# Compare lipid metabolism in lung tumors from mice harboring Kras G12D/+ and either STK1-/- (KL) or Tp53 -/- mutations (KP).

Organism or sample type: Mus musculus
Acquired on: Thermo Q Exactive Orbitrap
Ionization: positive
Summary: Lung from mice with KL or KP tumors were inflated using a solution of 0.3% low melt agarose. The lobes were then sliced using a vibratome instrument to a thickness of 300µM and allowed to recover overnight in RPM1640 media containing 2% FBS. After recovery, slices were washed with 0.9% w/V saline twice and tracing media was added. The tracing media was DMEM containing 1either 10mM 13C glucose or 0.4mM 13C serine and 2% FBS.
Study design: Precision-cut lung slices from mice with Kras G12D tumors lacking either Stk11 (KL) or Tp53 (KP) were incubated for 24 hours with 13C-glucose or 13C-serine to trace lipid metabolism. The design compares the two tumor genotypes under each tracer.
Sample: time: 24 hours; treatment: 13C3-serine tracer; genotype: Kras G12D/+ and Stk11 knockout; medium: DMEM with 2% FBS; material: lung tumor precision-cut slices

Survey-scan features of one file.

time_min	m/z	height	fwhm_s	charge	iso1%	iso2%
12.53	791.578	1.2e6	3	-	-	-
12.53	930.838	7.2e5	7	-	-	-
12.54	796.618	4.0e6	4	-	-	-
12.54	1494.185	3.1e6	4	1	72	52
12.54	684.203	2.8e6	5	1	38	34
12.54	839.626	1.8e6	5	-	-	-
12.54	758.606	1.3e6	9	-	-	-
12.54	1549.231	1.1e6	4	1	89	-
12.54	856.788	9.6e5	7	-	-	-
12.54	837.547	8.7e5	7	-	-	-
12.54	788.662	8.5e5	4	-	-	-
12.55	778.575	3.7e6	6	-	-	-
12.55	970.719	3.3e6	7	1	50	-
12.55	1437.107	2.2e6	6	-	-	-
12.55	1446.126	2.0e6	11	-	-	-
12.55	1485.108	1.3e6	9	-	-	-
12.55	1488.175	1.2e6	6	-	-	-
12.55	951.821	1.1e6	20	-	-	-
12.55	1512.178	9.3e5	7	1	109	-
12.55	577.519	9.0e5	10	-	-	-
12.55	1434.089	6.8e5	4	-	-	-
12.56	1464.174	7.9e6	7	1	107	-
12.56	1422.126	7.4e6	4	1	77	44
12.56	764.559	2.8e6	7	1	47	-
12.56	861.805	1.7e6	14	1	45	72
12.56	852.774	1.3e6	13	1	59	-
12.56	598.491	1.2e6	6	-	-	-
12.56	1496.102	1.2e6	6	1	103	77
12.56	1502.154	1.1e6	8	1	134	-
12.57	820.622	8.0e6	6	-	-	-
12.57	1421.115	3.4e6	4	-	-	-
12.57	1470.088	2.6e6	4	1	62	56
12.57	1514.192	2.1e6	6	1	103	74
12.57	1462.161	2.0e6	6	1	100	-
12.57	857.791	1.5e6	9	1	67	-
12.57	850.653	1.2e6	5	-	-	-
12.57	1526.153	8.7e5	10	1	139	-
12.57	1378.064	7.9e5	4	1	94	-
12.58	615.498	4.6e6	6	1	40	-
12.58	1436.105	2.5e6	6	-	-	-
12.58	661.613	2.3e6	6	1	42	-
12.58	1420.111	2.3e6	5	-	-	-
12.58	570.509	1.8e6	6	1	48	-
12.58	802.574	1.6e6	6	-	-	-
12.58	822.627	1.6e6	7	-	-	-
12.58	855.784	1.1e6	12	-	-	-
12.58	687.628	9.8e5	6	-	-	-
12.58	1476.138	9.7e5	4	-	-	-
12.58	872.762	9.4e5	4	-	-	-
12.58	978.848	8.9e5	6	-	-	-
12.58	788.544	7.9e5	4	-	-	-
12.58	765.525	7.3e5	10	-	-	-
12.58	1466.187	8.1e6	7	1	88	41
12.58	797.652	7.4e6	6	1	61	14
12.58	1404.079	4.7e6	4	1	84	56
12.58	1472.142	4.4e6	5	1	68	39
12.58	561.524	3.3e6	6	1	45	-
12.58	597.488	2.2e6	6	-	-	-
12.58	1470.130	2.2e6	10	-	-	-
12.58	1521.109	1.3e6	5	-	-	-
12.58	1426.064	1.2e6	7	1	95	105
12.58	828.641	1.2e6	7	-	-	-
12.58	808.621	1.1e6	8	-	-	-
12.58	887.636	1.1e6	13	-	-	-
12.58	907.795	7.4e5	7	-	-	-
12.58	854.781	6.9e5	5	-	-	-
12.59	1454.095	6.5e6	4	1	98	60
12.59	575.541	3.6e6	5	1	39	-
12.59	719.545	2.5e6	7	-	-	-
12.59	535.472	2.4e6	7	1	54	-
12.59	950.818	1.8e6	10	-	-	-
12.59	773.701	7.9e5	4	-	-	-
12.59	933.814	6.8e5	8	-	-	-
12.60	755.567	4.4e6	3	-	-	-
12.60	1504.113	3.1e6	4	1	109	-
12.60	1448.142	2.4e6	6	1	97	-
12.60	859.798	1.7e6	16	-	-	-
12.60	1313.866	1.2e6	6	1	87	55
12.60	935.822	8.8e5	16	-	-	-
12.60	952.825	7.7e5	5	-	-	-
12.60	954.831	7.1e5	5	-	-	-
12.61	540.503	4.5e6	6	1	47	-
12.61	591.498	3.2e6	14	1	54	-
12.61	1191.810	1.7e6	4	1	69	-
12.61	1490.187	1.5e6	9	1	126	-
12.61	762.528	1.1e6	5	-	-	-
12.61	772.696	9.9e5	17	-	-	-
12.62	1499.162	3.1e6	5	1	51	-
12.62	757.638	1.6e6	7	1	41	-
12.62	990.745	1.3e6	5	1	64	-
12.62	1540.206	1.2e6	12	1	99	-
12.62	846.637	9.2e5	7	-	-	-
12.62	671.504	8.7e5	6	-	-	-
12.63	862.632	5.6e6	14	-	-	-
12.63	1492.204	5.3e6	5	1	101	43
12.63	848.616	4.0e6	6	1	59	-
12.63	1533.200	3.6e6	13	1	42	-
12.63	689.514	2.6e6	4	1	64	-
12.63	1457.113	2.1e6	6	1	57	-
12.63	1450.155	1.6e6	3	1	101	-
12.63	1407.096	1.5e6	5	1	48	-
12.63	906.791	1.1e6	17	-	-	-
12.63	1522.114	1.0e6	8	1	104	72
12.63	1425.140	1.0e6	6	-	-	-
12.63	815.554	1.0e6	8	-	-	-
12.63	607.391	9.5e5	5	-	-	-
12.63	613.480	7.4e5	3	-	-	-
12.64	1478.096	2.1e6	4	1	83	100
12.64	563.540	2.1e6	5	1	41	-
12.64	953.827	1.6e6	17	-	-	-
12.64	1175.815	1.5e6	5	1	57	-
12.64	1546.119	1.4e6	6	1	79	-
12.64	1564.166	9.0e5	16	1	115	-
12.64	932.864	8.6e5	5	-	-	-
12.64	1537.140	7.1e5	13	-	-	-
12.65	1342.928	3.7e6	4	1	85	39
12.65	756.634	3.4e6	6	-	-	-
12.65	1542.220	2.4e6	4	1	73	62
12.65	1528.112	2.0e6	7	1	118	-
12.65	510.524	1.9e6	5	1	41	-
12.65	1473.106	1.1e6	12	-	-	-
12.65	781.619	9.4e5	5	-	-	-
12.65	1608.230	7.2e5	4	-	-	-
12.65	1542.963	1.2e6	7	1	109	-
12.65	1552.113	1.1e6	4	1	113	69
12.65	1517.209	1.0e6	10	-	-	-
12.65	613.556	9.9e5	5	-	-	-
12.65	723.510	8.1e5	4	-	-	-
12.65	1439.121	7.9e5	10	-	-	-
12.66	835.668	3.7e6	6	1	55	31
12.66	1108.772	2.8e6	5	1	51	-
12.66	798.541	2.2e6	6	1	54	-
12.66	644.525	2.0e6	4	1	29	-
12.66	1340.886	1.6e6	6	-	-	-
12.66	1325.867	1.2e6	7	1	85	-
12.66	1536.135	1.1e6	8	-	-	-
12.66	1588.166	1.0e6	5	1	105	79
12.66	1500.083	8.5e5	6	-	-	-
12.66	629.550	8.4e5	4	-	-	-
12.66	1566.178	8.2e5	4	-	-	-
12.66	1536.191	8.0e5	4	-	-	-
12.66	1508.138	7.4e5	4	-	-	-
12.66	1625.227	6.8e5	6	-	-	-
12.67	665.514	5.1e6	6	1	46	-
12.67	936.750	9.4e5	7	-	-	-
12.67	1580.199	9.3e5	12	1	100	-
12.68	524.540	5.4e6	5	1	35	-
12.68	844.605	9.0e5	9	-	-	-
12.68	771.984	8.5e5	4	-	-	-
12.68	624.236	7.1e5	4	-	-	-
12.69	1558.214	6.8e6	7	1	86	34
12.69	1464.135	1.8e6	6	1	98	-
12.69	882.755	1.1e6	16	-	-	-
12.69	687.496	1.0e6	8	-	-	-
12.70	1482.183	8.7e6	7	1	77	39
12.70	1496.162	8.7e6	6	1	82	50
12.70	824.616	8.2e6	7	1	52	20
12.70	1538.152	5.9e6	5	1	74	-
12.70	1517.167	4.4e6	8	1	46	-
12.70	1574.209	3.5e6	6	1	106	-
12.70	647.504	2.2e6	6	1	42	-
12.70	1548.189	2.0e6	9	1	83	-
12.70	1521.231	1.5e6	4	1	62	57
12.70	1545.166	1.1e6	4	-	-	-
12.70	1533.161	1.1e6	4	1	86	-
12.70	978.849	1.0e6	11	-	-	-
12.70	1587.214	7.1e5	4	-	-	-
12.71	735.608	7.4e6	6	1	30	-
12.71	1557.204	4.1e6	6	-	-	-
12.71	1134.787	3.3e6	6	1	62	30
12.71	1548.250	2.0e6	7	-	-	-
12.71	1598.208	1.3e6	7	1	78	-
12.71	904.816	9.9e5	10	-	-	-
12.71	950.797	8.1e5	14	-	-	-
12.72	822.658	1.7e6	5	-	-	-
12.72	793.702	7.2e5	4	-	-	-
12.72	774.541	4.4e6	6	1	55	-
12.72	1494.143	2.0e6	12	-	-	-
12.72	611.540	1.7e6	7	-	-	-
12.72	1531.128	1.6e6	9	1	65	-
12.72	821.589	1.5e6	6	-	-	-
12.72	742.537	7.2e5	7	-	-	-
12.73	1540.166	4.6e6	9	-	-	-
12.73	1504.111	4.2e6	5	1	101	68
12.73	1547.246	2.1e6	9	-	-	-
12.73	876.669	1.2e6	5	1	82	-
12.74	863.635	3.4e6	14	-	-	-
12.74	800.557	2.6e6	7	1	46	-
12.74	687.629	2.5e6	4	1	36	-
12.74	620.525	1.7e6	5	-	-	-
12.74	1468.130	1.2e6	7	-	-	-
12.74	972.735	1.2e6	7	1	78	-
12.74	1520.162	1.1e6	6	-	-	-
12.74	823.662	1.1e6	8	-	-	-
12.74	1549.253	9.7e5	8	-	-	-
12.74	1562.210	7.8e5	4	-	-	-
12.74	691.546	7.4e5	5	-	-	-
12.75	555.477	5.3e6	5	1	41	-
12.75	788.663	3.3e6	6	-	-	-
12.75	802.575	2.5e6	5	1	57	-
12.75	1582.215	1.8e6	7	1	111	-
12.75	790.609	1.8e6	3	-	-	-
12.75	1535.220	1.7e6	6	-	-	-
12.75	1491.156	1.6e6	8	-	-	-
12.75	1591.186	8.3e5	3	-	-	-
12.75	979.850	8.1e5	27	-	-	-
12.75	822.593	7.9e5	4	-	-	-
12.75	888.801	6.9e5	5	-	-	-
12.76	1600.225	2.7e6	8	1	87	55
12.76	624.507	1.7e6	5	-	-	-
12.76	886.768	1.2e6	7	1	53	-
12.76	1538.205	1.1e6	8	-	-	-
12.76	716.595	1.1e6	6	-	-	-
12.76	775.631	8.3e5	6	-	-	-
12.76	956.863	7.9e5	13	-	-	-
12.76	844.605	7.6e5	6	-	-	-
12.77	641.514	6.9e6	5	1	61	11
12.77	583.529	2.9e6	4	-	-	-
12.77	596.525	2.9e6	5	1	41	-
12.77	791.613	2.8e6	3	-	-	-
12.77	820.586	2.7e6	7	-	-	-
12.77	1103.940	2.4e6	4	1	74	-
12.77	623.522	9.7e5	3	-	-	-
12.77	670.540	9.1e5	4	-	-	-
12.77	612.543	7.7e5	5	-	-	-
12.77	889.651	7.1e5	6	-	-	-
12.77	1495.191	6.9e5	3	-	-	-
12.78	581.600	7.4e6	5	1	44	9
12.78	623.503	2.5e6	5	-	-	-
12.78	807.635	1.5e6	8	-	-	-
12.78	663.495	1.5e6	4	-	-	-
12.78	579.439	1.4e6	4	-	-	-
12.78	598.604	8.6e5	3	-	-	-
12.78	851.634	8.2e5	13	-	-	-
12.78	837.546	7.5e5	6	-	-	-
12.79	599.610	8.2e6	5	1	41	9
12.79	780.590	4.7e6	5	1	61	20
12.79	885.764	2.1e6	16	-	-	-
12.79	561.488	2.0e6	5	1	57	-
12.79	618.567	1.9e6	5	-	-	-
12.79	639.496	1.9e6	5	-	-	-
12.79	860.614	1.1e6	12	-	-	-
12.79	782.651	1.0e6	5	1	56	-
12.79	815.553	9.0e5	10	-	-	-
12.79	627.535	8.4e5	5	-	-	-
12.79	516.499	8.4e5	3	-	-	-
12.79	1533.143	7.0e5	5	-	-	-
12.79	1541.171	3.3e6	9	1	90	-
12.79	551.503	9.7e5	28	-	-	-
12.79	575.504	7.0e5	5	-	-	-
12.80	1509.164	1.9e6	5	1	44	-
12.80	808.638	9.2e5	6	-	-	-
12.80	1519.180	6.9e5	3	-	-	-
12.81	1498.121	1.8e6	4	1	93	-
12.81	1566.182	1.4e6	5	1	88	54
12.81	846.637	1.2e6	4	1	60	-
12.81	813.547	9.7e5	21	-	-	-
12.81	1539.214	8.5e5	11	-	-	-
12.81	702.321	8.4e5	5	-	-	-
12.82	617.514	8.1e6	6	1	44	11
12.82	1584.233	2.4e6	5	1	98	-
12.82	1561.236	1.3e6	6	-	-	-
12.82	550.556	7.5e5	5	-	-	-
12.83	734.605	8.6e6	4	-	-	-
12.83	605.550	5.2e6	5	1	47	-
12.83	708.557	4.9e6	10	1	58	-
12.83	1534.176	4.0e6	5	1	143	64
12.83	1506.183	2.0e6	5	-	-	-
12.83	1492.131	1.9e6	5	1	111	-
12.83	850.630	1.6e6	14	-	-	-
12.83	1563.220	1.4e6	8	-	-	-
12.83	1023.812	1.0e6	12	1	78	-
12.83	1524.135	1.0e6	4	1	127	-
12.83	758.606	9.6e5	11	1	47	-
12.83	846.600	7.2e5	4	-	-	-
12.83	1546.174	7.0e5	5	-	-	-
12.84	730.576	7.1e6	7	1	45	-
12.84	1522.177	4.6e6	6	1	72	-
12.84	826.572	1.3e6	3	-	-	-
12.84	575.559	8.4e5	3	-	-	-
12.84	613.556	8.3e5	8	-	-	-
12.85	770.625	5.2e6	7	-	-	-
12.85	1573.262	4.6e6	7	1	98	55
12.85	1560.234	2.2e6	7	-	-	-
12.85	1597.317	1.0e6	5	-	-	-
12.86	808.666	7.1e6	6	1	58	32
12.86	1626.242	2.9e6	5	1	99	60
12.86	592.566	1.4e6	5	1	51	-
12.86	574.556	1.2e6	6	-	-	-
12.86	930.838	7.5e5	13	-	-	-
12.86	628.603	7.5e5	3	-	-	-
12.86	1557.232	4.8e6	6	1	97	-
12.86	1564.224	1.6e6	7	1	135	-
12.86	1531.251	1.5e6	5	1	88	-
12.86	1110.788	1.5e6	3	1	53	-
12.86	1584.189	1.4e6	5	1	109	79
12.86	1529.235	1.3e6	8	1	73	-
12.86	1589.235	1.1e6	6	1	121	-
12.86	791.659	8.5e5	6	-	-	-
12.86	655.566	8.5e5	8	-	-	-
12.87	766.611	5.7e6	9	1	50	18
12.87	1607.243	2.9e6	5	1	87	-
12.87	1649.294	2.3e6	6	1	120	71
12.87	771.628	1.6e6	7	-	-	-
12.87	818.566	1.4e6	9	1	54	-
12.87	717.563	1.4e6	9	-	-	-
12.87	1544.154	1.1e6	4	-	-	-
12.87	861.617	7.5e5	10	-	-	-
12.88	710.562	9.5e5	9	-	-	-
12.88	928.709	8.4e5	6	-	-	-
12.88	802.677	8.1e5	5	-	-	-
12.89	1545.231	2.8e6	6	1	76	-
12.89	727.547	1.6e6	10	-	-	-
12.89	1571.245	7.9e5	7	1	126	-
12.90	716.559	2.3e6	14	-	-	-
12.90	805.680	1.9e6	5	-	-	-
12.90	836.660	9.0e5	7	-	-	-
12.90	577.519	8.1e5	19	-	-	-
12.91	946.719	7.4e6	5	1	58	27
12.91	1356.911	1.4e6	9	1	96	-
12.91	646.541	8.3e5	6	-	-	-
12.92	849.624	1.7e6	5	-	-	-
12.92	774.637	1.0e6	3	-	-	-
12.93	816.683	1.3e6	9	-	-	-
12.93	614.514	1.1e6	9	1	58	-
12.93	605.454	2.2e6	5	1	40	-
12.93	820.585	1.8e6	6	1	57	-
12.93	507.477	1.4e6	6	-	-	-
12.93	542.514	7.3e5	8	-	-	-
12.94	760.621	2.6e6	8	1	58	-
12.94	1155.973	2.0e6	3	1	54	-
12.94	1136.804	1.9e6	6	1	76	-
12.94	694.650	1.7e6	24	-	-	-
12.94	938.663	1.1e6	4	-	-	-
12.94	808.584	1.1e6	16	-	-	-
12.94	934.820	9.2e5	12	-	-	-
12.94	650.645	8.7e5	4	-	-	-
12.94	631.621	8.6e5	4	-	-	-
12.94	627.535	8.0e5	9	-	-	-
12.94	1321.873	7.7e5	4	-	-	-
12.94	587.504	7.1e5	5	-	-	-
12.95	954.724	2.5e6	5	1	57	-
12.95	790.576	1.5e6	6	1	70	-
12.95	837.547	1.1e6	23	-	-	-
12.95	976.805	1.1e6	11	-	-	-
12.95	927.733	9.8e5	12	-	-	-
12.95	520.509	9.8e5	12	-	-	-
12.95	933.813	8.9e5	10	-	-	-
12.96	862.632	4.7e6	7	1	67	-
12.96	944.710	1.0e6	9	-	-	-
12.96	648.629	9.6e5	5	-	-	-
12.96	630.619	9.6e5	7	-	-	-
12.96	525.488	9.4e5	7	-	-	-
12.96	774.630	7.0e5	4	-	-	-
12.97	772.585	7.4e6	10	-	-	-
12.97	994.717	1.3e6	5	-	-	-
12.97	770.559	1.2e6	12	-	-	-
12.97	827.636	1.0e6	9	-	-	-
12.97	762.528	9.6e5	24	-	-	-
12.98	828.692	3.0e6	5	1	67	26
12.98	718.597	2.7e6	7	1	48	-
12.98	600.571	2.6e6	6	1	45	-
12.98	619.586	2.3e6	5	-	-	-
12.98	774.590	1.1e6	7	-	-	-
12.98	809.589	7.3e5	10	-	-	-
12.98	870.622	6.9e5	19	-	-	-
12.99	581.493	2.5e6	5	1	43	-
12.99	590.514	2.3e6	6	1	46	-
12.99	640.603	2.0e6	14	1	51	-
12.99	573.488	1.9e6	7	1	45	-
12.99	929.739	1.7e6	12	1	34	-
12.99	809.653	1.6e6	13	-	-	-
12.99	941.700	1.1e6	14	1	65	-
12.99	566.514	9.9e5	7	-	-	-
12.99	1362.868	8.5e5	7	-	-	-
12.99	618.582	3.3e6	6	-	-	-
12.99	679.469	3.1e6	6	1	47	-
12.99	925.726	2.4e6	10	-	-	-
12.99	695.653	1.2e6	17	-	-	-
12.99	815.554	9.6e5	18	-	-	-
12.99	637.459	7.6e5	5	-	-	-
12.99	602.513	7.5e5	10	-	-	-
12.99	1523.183	7.4e5	3	-	-	-
13.00	621.485	5.3e6	6	1	42	-
13.00	773.589	3.9e6	8	-	-	-
13.00	799.641	2.8e6	12	1	30	-
13.00	826.632	1.6e6	9	-	-	-
13.00	723.554	1.1e6	5	-	-	-
13.00	951.822	9.9e5	8	-	-	-
13.00	796.666	7.3e5	4	-	-	-
13.00	612.592	7.0e5	8	-	-	-
13.01	874.767	6.3e6	15	-	-	-
13.01	914.664	2.3e6	7	1	57	-
13.01	748.622	1.4e6	4	-	-	-
13.01	804.625	1.2e6	5	1	54	-
13.01	670.540	9.0e5	4	-	-	-
13.01	580.566	8.0e5	5	-	-	-
13.01	885.803	7.9e5	20	-	-	-
13.01	562.556	7.6e5	4	-	-	-
13.01	770.569	7.1e5	7	-	-	-
